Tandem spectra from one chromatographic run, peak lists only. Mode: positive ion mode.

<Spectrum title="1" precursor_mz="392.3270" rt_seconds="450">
<data>
<Peak mz="276.1946" intensity="100"/>
<Peak mz="262.1765" intensity="95"/>
<Peak mz="263.1835" intensity="72"/>
<Peak mz="157.0241" intensity="48"/>
<Peak mz="244.7506" intensity="48"/>
<Peak mz="390.2069" intensity="46"/>
<Peak mz="247.2386" intensity="39"/>
<Peak mz="123.0394" intensity="38"/>
<Peak mz="122.0567" intensity="37"/>
<Peak mz="311.3072" intensity="37"/>
<Peak mz="139.1220" intensity="35"/>
<Peak mz="258.0448" intensity="35"/>
<Peak mz="308.1372" intensity="34"/>
<Peak mz="331.2553" intensity="34"/>
</data>
</Spectrum>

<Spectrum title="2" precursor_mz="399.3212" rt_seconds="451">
<data>
<Peak mz="286.3045" intensity="100"/>
<Peak mz="321.8851" intensity="55"/>
<Peak mz="344.0545" intensity="54"/>
<Peak mz="178.1680" intensity="52"/>
<Peak mz="277.2697" intensity="52"/>
<Peak mz="123.1167" intensity="47"/>
<Peak mz="337.2183" intensity="47"/>
<Peak mz="123.0791" intensity="45"/>
<Peak mz="155.0377" intensity="44"/>
<Peak mz="287.0890" intensity="44"/>
<Peak mz="311.2967" intensity="41"/>
<Peak mz="169.0116" intensity="40"/>
<Peak mz="322.8214" intensity="40"/>
<Peak mz="367.2444" intensity="40"/>
</data>
</Spectrum>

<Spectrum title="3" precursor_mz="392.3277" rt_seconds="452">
<data>
<Peak mz="262.1785" intensity="100"/>
<Peak mz="164.1032" intensity="60"/>
<Peak mz="123.0859" intensity="53"/>
<Peak mz="390.2939" intensity="44"/>
<Peak mz="150.0844" intensity="40"/>
<Peak mz="276.1904" intensity="40"/>
<Peak mz="325.7932" intensity="39"/>
<Peak mz="137.0291" intensity="35"/>
<Peak mz="356.3383" intensity="35"/>
<Peak mz="204.1073" intensity="34"/>
<Peak mz="230.0662" intensity="33"/>
<Peak mz="123.0423" intensity="32"/>
<Peak mz="141.0255" intensity="32"/>
<Peak mz="152.1445" intensity="32"/>
</data>
</Spectrum>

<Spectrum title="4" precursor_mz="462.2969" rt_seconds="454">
<data>
<Peak mz="343.1913" intensity="100"/>
<Peak mz="350.1731" intensity="73"/>
<Peak mz="107.0529" intensity="70"/>
<Peak mz="433.2032" intensity="69"/>
<Peak mz="190.1261" intensity="66"/>
<Peak mz="417.2311" intensity="65"/>
<Peak mz="341.1700" intensity="64"/>
<Peak mz="249.1231" intensity="62"/>
<Peak mz="379.9896" intensity="61"/>
<Peak mz="124.1214" intensity="60"/>
<Peak mz="247.0885" intensity="58"/>
<Peak mz="351.1011" intensity="58"/>
<Peak mz="363.2429" intensity="58"/>
<Peak mz="261.1330" intensity="56"/>
</data>
</Spectrum>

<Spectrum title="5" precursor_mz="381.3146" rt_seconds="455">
<data>
<Peak mz="179.1039" intensity="100"/>
<Peak mz="183.1055" intensity="62"/>
<Peak mz="320.8779" intensity="57"/>
<Peak mz="131.0835" intensity="55"/>
<Peak mz="123.1170" intensity="54"/>
<Peak mz="341.0475" intensity="52"/>
<Peak mz="133.0940" intensity="48"/>
<Peak mz="158.0929" intensity="48"/>
<Peak mz="278.9085" intensity="47"/>
<Peak mz="147.1175" intensity="46"/>
<Peak mz="331.2563" intensity="45"/>
<Peak mz="99.0509" intensity="44"/>
<Peak mz="127.0540" intensity="44"/>
<Peak mz="179.1372" intensity="43"/>
</data>
</Spectrum>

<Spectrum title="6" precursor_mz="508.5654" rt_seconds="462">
<data>
<Peak mz="233.9973" intensity="100"/>
<Peak mz="427.2395" intensity="95"/>
<Peak mz="478.2552" intensity="95"/>
<Peak mz="420.2662" intensity="93"/>
<Peak mz="475.3087" intensity="93"/>
<Peak mz="123.1361" intensity="89"/>
<Peak mz="335.2100" intensity="89"/>
<Peak mz="267.1226" intensity="87"/>
<Peak mz="466.2400" intensity="87"/>
<Peak mz="314.1959" intensity="86"/>
<Peak mz="471.3293" intensity="86"/>
<Peak mz="348.1077" intensity="82"/>
<Peak mz="162.9952" intensity="79"/>
<Peak mz="190.8754" intensity="79"/>
</data>
</Spectrum>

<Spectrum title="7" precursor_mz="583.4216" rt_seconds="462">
<data>
<Peak mz="580.8489" intensity="100"/>
<Peak mz="173.1293" intensity="98"/>
<Peak mz="506.3253" intensity="97"/>
<Peak mz="99.0410" intensity="83"/>
<Peak mz="211.1377" intensity="83"/>
<Peak mz="265.2068" intensity="83"/>
<Peak mz="335.2318" intensity="83"/>
<Peak mz="283.2095" intensity="79"/>
<Peak mz="374.2909" intensity="78"/>
<Peak mz="309.1257" intensity="76"/>
<Peak mz="169.0939" intensity="74"/>
<Peak mz="177.1302" intensity="72"/>
<Peak mz="186.1205" intensity="72"/>
<Peak mz="155.0595" intensity="71"/>
</data>
</Spectrum>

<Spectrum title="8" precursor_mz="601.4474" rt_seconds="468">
<data>
<Peak mz="333.2722" intensity="100"/>
<Peak mz="334.9229" intensity="40"/>
<Peak mz="283.2178" intensity="38"/>
<Peak mz="278.9057" intensity="35"/>
<Peak mz="389.0632" intensity="35"/>
<Peak mz="279.1717" intensity="34"/>
<Peak mz="374.2648" intensity="34"/>
<Peak mz="107.0887" intensity="32"/>
<Peak mz="291.2414" intensity="32"/>
<Peak mz="322.2169" intensity="32"/>
<Peak mz="508.8511" intensity="32"/>
<Peak mz="153.0317" intensity="31"/>
<Peak mz="401.0137" intensity="31"/>
<Peak mz="378.1368" intensity="29"/>
</data>
</Spectrum>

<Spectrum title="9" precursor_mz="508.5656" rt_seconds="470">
<data>
<Peak mz="343.1719" intensity="100"/>
<Peak mz="251.1218" intensity="93"/>
<Peak mz="137.0984" intensity="88"/>
<Peak mz="320.2047" intensity="88"/>
<Peak mz="335.2468" intensity="86"/>
<Peak mz="352.3021" intensity="86"/>
<Peak mz="395.8723" intensity="86"/>
<Peak mz="449.2421" intensity="84"/>
<Peak mz="256.2664" intensity="82"/>
<Peak mz="418.2551" intensity="82"/>
<Peak mz="261.1098" intensity="79"/>
<Peak mz="358.8474" intensity="79"/>
<Peak mz="505.3148" intensity="79"/>
<Peak mz="235.1315" intensity="77"/>
</data>
</Spectrum>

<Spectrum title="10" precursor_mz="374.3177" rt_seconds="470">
<data>
<Peak mz="146.0587" intensity="100"/>
<Peak mz="171.0824" intensity="95"/>
<Peak mz="348.9293" intensity="83"/>
<Peak mz="135.1131" intensity="74"/>
<Peak mz="205.1229" intensity="74"/>
<Peak mz="321.2276" intensity="71"/>
<Peak mz="117.0707" intensity="69"/>
<Peak mz="186.1154" intensity="69"/>
<Peak mz="160.1241" intensity="65"/>
<Peak mz="175.1097" intensity="62"/>
<Peak mz="268.2561" intensity="62"/>
<Peak mz="359.2170" intensity="62"/>
<Peak mz="289.1694" intensity="60"/>
<Peak mz="317.1796" intensity="60"/>
</data>
</Spectrum>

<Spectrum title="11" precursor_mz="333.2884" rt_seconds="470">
<data>
<Peak mz="224.1252" intensity="100"/>
<Peak mz="267.1001" intensity="10"/>
<Peak mz="109.1010" intensity="9"/>
<Peak mz="195.0892" intensity="9"/>
<Peak mz="174.0604" intensity="8"/>
<Peak mz="285.1861" intensity="8"/>
<Peak mz="105.0684" intensity="8"/>
<Peak mz="317.1809" intensity="8"/>
<Peak mz="147.1190" intensity="7"/>
<Peak mz="306.1970" intensity="7"/>
<Peak mz="110.1033" intensity="7"/>
<Peak mz="222.1881" intensity="7"/>
<Peak mz="150.0863" intensity="7"/>
<Peak mz="209.1015" intensity="7"/>
</data>
</Spectrum>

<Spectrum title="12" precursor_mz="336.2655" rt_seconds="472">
<data>
<Peak mz="224.1273" intensity="100"/>
<Peak mz="225.1299" intensity="13"/>
<Peak mz="226.1247" intensity="8"/>
<Peak mz="195.0845" intensity="8"/>
<Peak mz="109.0991" intensity="6"/>
<Peak mz="121.1019" intensity="6"/>
<Peak mz="224.1687" intensity="5"/>
<Peak mz="70.8928" intensity="5"/>
<Peak mz="152.1035" intensity="5"/>
<Peak mz="276.9050" intensity="5"/>
<Peak mz="130.8945" intensity="5"/>
<Peak mz="145.0144" intensity="5"/>
<Peak mz="189.1610" intensity="5"/>
<Peak mz="224.9190" intensity="5"/>
</data>
</Spectrum>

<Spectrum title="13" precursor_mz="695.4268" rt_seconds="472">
<data>
<Peak mz="374.2945" intensity="100"/>
<Peak mz="420.8141" intensity="68"/>
<Peak mz="338.2495" intensity="64"/>
<Peak mz="418.8525" intensity="60"/>
<Peak mz="401.3446" intensity="58"/>
<Peak mz="409.0690" intensity="57"/>
<Peak mz="414.2663" intensity="57"/>
<Peak mz="196.0944" intensity="56"/>
<Peak mz="404.2726" intensity="56"/>
<Peak mz="691.5726" intensity="56"/>
<Peak mz="316.1188" intensity="55"/>
<Peak mz="425.8840" intensity="53"/>
<Peak mz="614.6669" intensity="53"/>
<Peak mz="459.2537" intensity="52"/>
</data>
</Spectrum>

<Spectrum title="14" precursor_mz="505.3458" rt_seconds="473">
<data>
<Peak mz="419.8878" intensity="100"/>
<Peak mz="145.0624" intensity="97"/>
<Peak mz="184.9608" intensity="95"/>
<Peak mz="223.1396" intensity="88"/>
<Peak mz="412.8860" intensity="88"/>
<Peak mz="290.8951" intensity="83"/>
<Peak mz="419.3228" intensity="83"/>
<Peak mz="503.3746" intensity="81"/>
<Peak mz="179.0660" intensity="80"/>
<Peak mz="298.1328" intensity="80"/>
<Peak mz="459.3816" intensity="80"/>
<Peak mz="503.2394" intensity="80"/>
<Peak mz="219.1756" intensity="78"/>
<Peak mz="392.2300" intensity="78"/>
</data>
</Spectrum>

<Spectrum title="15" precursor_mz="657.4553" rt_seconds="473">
<data>
<Peak mz="323.1804" intensity="100"/>
<Peak mz="375.3091" intensity="90"/>
<Peak mz="267.1284" intensity="79"/>
<Peak mz="527.3001" intensity="47"/>
<Peak mz="305.1743" intensity="44"/>
<Peak mz="313.1955" intensity="41"/>
<Peak mz="309.2454" intensity="38"/>
<Peak mz="345.1959" intensity="38"/>
<Peak mz="324.1993" intensity="37"/>
<Peak mz="405.2497" intensity="37"/>
<Peak mz="380.2530" intensity="36"/>
<Peak mz="379.2463" intensity="35"/>
<Peak mz="149.0563" intensity="35"/>
<Peak mz="415.1864" intensity="34"/>
</data>
</Spectrum>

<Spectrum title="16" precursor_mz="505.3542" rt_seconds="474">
<data>
<Peak mz="503.3428" intensity="100"/>
<Peak mz="198.0842" intensity="93"/>
<Peak mz="397.4590" intensity="92"/>
<Peak mz="292.0985" intensity="90"/>
<Peak mz="401.1459" intensity="86"/>
<Peak mz="205.1207" intensity="85"/>
<Peak mz="253.8704" intensity="83"/>
<Peak mz="251.1060" intensity="80"/>
<Peak mz="456.1842" intensity="78"/>
<Peak mz="304.9106" intensity="76"/>
<Peak mz="163.1153" intensity="75"/>
<Peak mz="193.1514" intensity="75"/>
<Peak mz="305.1366" intensity="73"/>
<Peak mz="324.2249" intensity="73"/>
</data>
</Spectrum>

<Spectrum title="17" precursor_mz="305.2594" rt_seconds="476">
<data>
<Peak mz="105.0673" intensity="100"/>
<Peak mz="133.1006" intensity="73"/>
<Peak mz="117.0758" intensity="60"/>
<Peak mz="271.2083" intensity="56"/>
<Peak mz="193.1374" intensity="55"/>
<Peak mz="119.0845" intensity="52"/>
<Peak mz="175.1180" intensity="51"/>
<Peak mz="135.0533" intensity="45"/>
<Peak mz="92.0560" intensity="44"/>
<Peak mz="212.9153" intensity="44"/>
<Peak mz="122.1029" intensity="43"/>
<Peak mz="120.0443" intensity="42"/>
<Peak mz="131.0860" intensity="42"/>
<Peak mz="107.0814" intensity="40"/>
</data>
</Spectrum>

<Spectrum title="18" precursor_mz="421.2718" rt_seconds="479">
<data>
<Peak mz="171.0635" intensity="100"/>
<Peak mz="153.0542" intensity="60"/>
<Peak mz="419.2723" intensity="59"/>
<Peak mz="403.2818" intensity="46"/>
<Peak mz="155.0801" intensity="44"/>
<Peak mz="135.0500" intensity="41"/>
<Peak mz="331.2622" intensity="41"/>
<Peak mz="261.0690" intensity="40"/>
<Peak mz="211.1449" intensity="39"/>
<Peak mz="154.0565" intensity="38"/>
<Peak mz="137.1363" intensity="38"/>
<Peak mz="192.1157" intensity="37"/>
<Peak mz="390.2311" intensity="37"/>
<Peak mz="231.7781" intensity="36"/>
</data>
</Spectrum>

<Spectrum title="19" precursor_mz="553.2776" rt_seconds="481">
<data>
<Peak mz="174.0817" intensity="100"/>
<Peak mz="219.0931" intensity="85"/>
<Peak mz="95.0844" intensity="81"/>
<Peak mz="360.7205" intensity="81"/>
<Peak mz="177.0882" intensity="79"/>
<Peak mz="389.1300" intensity="79"/>
<Peak mz="144.0764" intensity="78"/>
<Peak mz="191.1839" intensity="78"/>
<Peak mz="295.0924" intensity="78"/>
<Peak mz="356.0670" intensity="78"/>
<Peak mz="161.1283" intensity="74"/>
<Peak mz="329.1673" intensity="74"/>
<Peak mz="534.2722" intensity="74"/>
<Peak mz="221.1010" intensity="72"/>
</data>
</Spectrum>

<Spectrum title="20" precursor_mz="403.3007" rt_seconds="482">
<data>
<Peak mz="401.2921" intensity="100"/>
<Peak mz="337.2046" intensity="76"/>
<Peak mz="179.1493" intensity="50"/>
<Peak mz="317.2164" intensity="50"/>
<Peak mz="351.0443" intensity="50"/>
<Peak mz="114.0944" intensity="49"/>
<Peak mz="335.2215" intensity="49"/>
<Peak mz="195.0948" intensity="47"/>
<Peak mz="303.2265" intensity="46"/>
<Peak mz="165.1344" intensity="45"/>
<Peak mz="201.0443" intensity="45"/>
<Peak mz="233.0759" intensity="45"/>
<Peak mz="293.1395" intensity="45"/>
<Peak mz="94.0217" intensity="44"/>
</data>
</Spectrum>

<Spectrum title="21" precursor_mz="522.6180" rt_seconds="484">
<data>
<Peak mz="226.1218" intensity="100"/>
<Peak mz="264.1356" intensity="100"/>
<Peak mz="211.0981" intensity="92"/>
<Peak mz="372.1923" intensity="92"/>
<Peak mz="69.0713" intensity="90"/>
<Peak mz="431.3519" intensity="90"/>
<Peak mz="194.0900" intensity="86"/>
<Peak mz="151.1515" intensity="84"/>
<Peak mz="179.1042" intensity="82"/>
<Peak mz="292.8911" intensity="82"/>
<Peak mz="284.1622" intensity="80"/>
<Peak mz="283.2671" intensity="78"/>
<Peak mz="410.3702" intensity="78"/>
<Peak mz="111.1019" intensity="76"/>
</data>
</Spectrum>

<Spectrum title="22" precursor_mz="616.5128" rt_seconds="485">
<data>
<Peak mz="335.2223" intensity="100"/>
<Peak mz="336.2263" intensity="36"/>
<Peak mz="614.4583" intensity="29"/>
<Peak mz="108.0870" intensity="26"/>
<Peak mz="421.2719" intensity="25"/>
<Peak mz="207.1293" intensity="25"/>
<Peak mz="403.0613" intensity="25"/>
<Peak mz="145.1008" intensity="24"/>
<Peak mz="140.0673" intensity="23"/>
<Peak mz="356.8226" intensity="23"/>
<Peak mz="226.9548" intensity="22"/>
<Peak mz="305.2198" intensity="22"/>
<Peak mz="365.2484" intensity="22"/>
<Peak mz="445.3019" intensity="22"/>
</data>
</Spectrum>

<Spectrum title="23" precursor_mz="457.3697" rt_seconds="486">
<data>
<Peak mz="312.2736" intensity="100"/>
<Peak mz="184.1065" intensity="98"/>
<Peak mz="276.0845" intensity="90"/>
<Peak mz="127.1082" intensity="88"/>
<Peak mz="277.1371" intensity="88"/>
<Peak mz="234.1929" intensity="86"/>
<Peak mz="206.1337" intensity="84"/>
<Peak mz="281.1775" intensity="84"/>
<Peak mz="203.1838" intensity="82"/>
<Peak mz="113.0320" intensity="78"/>
<Peak mz="321.2247" intensity="78"/>
<Peak mz="399.2543" intensity="78"/>
<Peak mz="439.3381" intensity="78"/>
<Peak mz="415.3287" intensity="76"/>
</data>
</Spectrum>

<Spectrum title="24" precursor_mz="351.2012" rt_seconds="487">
<data>
<Peak mz="335.1794" intensity="100"/>
<Peak mz="336.1775" intensity="27"/>
<Peak mz="286.7416" intensity="25"/>
<Peak mz="206.0994" intensity="19"/>
<Peak mz="123.0881" intensity="19"/>
<Peak mz="134.0236" intensity="19"/>
<Peak mz="293.2194" intensity="19"/>
<Peak mz="351.1978" intensity="18"/>
<Peak mz="193.0738" intensity="17"/>
<Peak mz="147.1155" intensity="16"/>
<Peak mz="179.0884" intensity="16"/>
<Peak mz="105.0696" intensity="16"/>
<Peak mz="133.1059" intensity="15"/>
<Peak mz="224.0598" intensity="15"/>
</data>
</Spectrum>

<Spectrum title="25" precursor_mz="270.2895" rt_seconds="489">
<data>
<Peak mz="149.1387" intensity="100"/>
<Peak mz="107.0855" intensity="70"/>
<Peak mz="136.1075" intensity="65"/>
<Peak mz="95.0493" intensity="53"/>
<Peak mz="121.1073" intensity="52"/>
<Peak mz="187.0208" intensity="51"/>
<Peak mz="95.0832" intensity="50"/>
<Peak mz="123.1149" intensity="50"/>
<Peak mz="140.9282" intensity="50"/>
<Peak mz="109.1004" intensity="47"/>
<Peak mz="145.0167" intensity="46"/>
<Peak mz="71.0570" intensity="45"/>
<Peak mz="217.0002" intensity="43"/>
<Peak mz="125.0898" intensity="42"/>
</data>
</Spectrum>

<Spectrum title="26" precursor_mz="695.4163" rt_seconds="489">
<data>
<Peak mz="288.9218" intensity="100"/>
<Peak mz="383.3356" intensity="76"/>
<Peak mz="421.2620" intensity="74"/>
<Peak mz="417.2029" intensity="70"/>
<Peak mz="623.4349" intensity="69"/>
<Peak mz="416.8453" intensity="67"/>
<Peak mz="348.1667" intensity="64"/>
<Peak mz="261.1488" intensity="61"/>
<Peak mz="337.1656" intensity="60"/>
<Peak mz="223.1351" intensity="57"/>
<Peak mz="249.1816" intensity="57"/>
<Peak mz="498.7626" intensity="57"/>
<Peak mz="189.0208" intensity="56"/>
<Peak mz="422.2592" intensity="56"/>
</data>
</Spectrum>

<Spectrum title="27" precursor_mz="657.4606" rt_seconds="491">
<data>
<Peak mz="323.1836" intensity="100"/>
<Peak mz="267.1199" intensity="83"/>
<Peak mz="219.1729" intensity="59"/>
<Peak mz="324.1884" intensity="42"/>
<Peak mz="471.2349" intensity="39"/>
<Peak mz="415.1706" intensity="33"/>
<Peak mz="655.4683" intensity="33"/>
<Peak mz="472.2389" intensity="30"/>
<Peak mz="527.3096" intensity="28"/>
<Peak mz="268.1252" intensity="26"/>
<Peak mz="173.1214" intensity="24"/>
<Peak mz="335.2245" intensity="22"/>
<Peak mz="238.1225" intensity="21"/>
<Peak mz="347.1911" intensity="21"/>
</data>
</Spectrum>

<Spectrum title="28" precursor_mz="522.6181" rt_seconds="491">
<data>
<Peak mz="274.2380" intensity="100"/>
<Peak mz="464.5096" intensity="100"/>
<Peak mz="151.1169" intensity="93"/>
<Peak mz="196.0549" intensity="91"/>
<Peak mz="268.2884" intensity="91"/>
<Peak mz="315.1810" intensity="83"/>
<Peak mz="368.0140" intensity="81"/>
<Peak mz="519.3163" intensity="81"/>
<Peak mz="153.0806" intensity="80"/>
<Peak mz="262.1203" intensity="80"/>
<Peak mz="240.1785" intensity="78"/>
<Peak mz="219.0925" intensity="76"/>
<Peak mz="461.3022" intensity="76"/>
<Peak mz="265.1711" intensity="74"/>
</data>
</Spectrum>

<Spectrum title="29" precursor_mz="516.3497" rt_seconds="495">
<data>
<Peak mz="456.3036" intensity="100"/>
<Peak mz="248.1209" intensity="72"/>
<Peak mz="513.3377" intensity="68"/>
<Peak mz="404.1959" intensity="62"/>
<Peak mz="287.1090" intensity="60"/>
<Peak mz="249.1248" intensity="55"/>
<Peak mz="331.1347" intensity="49"/>
<Peak mz="461.2650" intensity="49"/>
<Peak mz="221.1425" intensity="48"/>
<Peak mz="457.3109" intensity="48"/>
<Peak mz="499.3643" intensity="48"/>
<Peak mz="296.0540" intensity="47"/>
<Peak mz="461.3762" intensity="47"/>
<Peak mz="413.2584" intensity="45"/>
</data>
</Spectrum>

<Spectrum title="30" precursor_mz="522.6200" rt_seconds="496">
<data>
<Peak mz="335.2177" intensity="100"/>
<Peak mz="240.2810" intensity="43"/>
<Peak mz="484.2953" intensity="42"/>
<Peak mz="148.9792" intensity="39"/>
<Peak mz="306.1731" intensity="38"/>
<Peak mz="251.1848" intensity="37"/>
<Peak mz="219.0519" intensity="36"/>
<Peak mz="101.0219" intensity="35"/>
<Peak mz="290.2133" intensity="35"/>
<Peak mz="314.0592" intensity="35"/>
<Peak mz="264.1228" intensity="34"/>
<Peak mz="195.0618" intensity="33"/>
<Peak mz="189.1666" intensity="32"/>
<Peak mz="220.2170" intensity="32"/>
</data>
</Spectrum>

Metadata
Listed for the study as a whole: Acropora, Porites
MS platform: maXis
Method: maXis qTOF positive mode
Material: coral or algae tissue disc
Transect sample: E
Extract: 70% methanol
Setting: Flint island
Dataset: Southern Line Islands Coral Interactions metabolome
